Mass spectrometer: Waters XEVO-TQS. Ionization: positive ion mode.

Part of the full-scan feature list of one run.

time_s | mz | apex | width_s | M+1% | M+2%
194 | 832.882 | 3.3e7 | 77 | - | -
194 | 734.248 | 3.3e7 | 22 | - | -
195 | 738.089 | 6.7e7 | 15 | - | -
195 | 736.937 | 5.8e7 | 9 | - | -
195 | 535.949 | 5.7e7 | 155 | - | -
195 | 535.885 | 5.6e7 | 143 | - | -
195 | 737.129 | 5.6e7 | 9 | - | -
195 | 737.449 | 5.4e7 | 9 | - | -
195 | 733.864 | 5.4e7 | 83 | - | -
195 | 536.141 | 5.3e7 | 137 | - | -
195 | 737.385 | 5.2e7 | 8 | - | -
195 | 736.553 | 5.0e7 | 7 | - | -
195 | 734.184 | 4.3e7 | 34 | - | -
195 | 759.595 | 4.1e7 | 153 | - | -
196 | 738.345 | 4.8e7 | 14 | - | -
200 | 832.242 | 3.2e7 | 15 | - | -
200 | 833.074 | 2.9e7 | 13 | - | -
202 | 715.366 | 1.3e8 | 179 | - | -
202 | 759.339 | 3.7e7 | 101 | - | -
202 | 392.945 | 3.6e7 | 9 | - | -
202 | 832.946 | 3.3e7 | 25 | - | -
203 | 715.430 | 1.3e8 | 179 | - | -
203 | 393.009 | 3.8e7 | 10 | - | -
203 | 393.073 | 3.6e7 | 10 | - | -
203 | 393.329 | 3.5e7 | 8 | - | -
203 | 393.201 | 3.4e7 | 10 | - | -
203 | 686.499 | 3.0e7 | 10 | - | -
204 | 716.902 | 4.1e7 | 16 | - | -
204 | 759.851 | 4.0e7 | 137 | - | -
204 | 393.393 | 3.5e7 | 7 | - | -
204 | 392.881 | 3.4e7 | 9 | - | -
206 | 715.494 | 1.3e8 | 62 | - | -
206 | 716.006 | 1.3e8 | 56 | - | -
206 | 715.878 | 1.3e8 | 57 | - | -
206 | 715.814 | 1.3e8 | 56 | - | -
206 | 715.750 | 1.3e8 | 56 | - | -
206 | 715.686 | 1.3e8 | 57 | - | -
206 | 715.942 | 1.3e8 | 56 | - | -
206 | 715.622 | 1.3e8 | 57 | - | -
206 | 716.134 | 1.3e8 | 49 | - | -
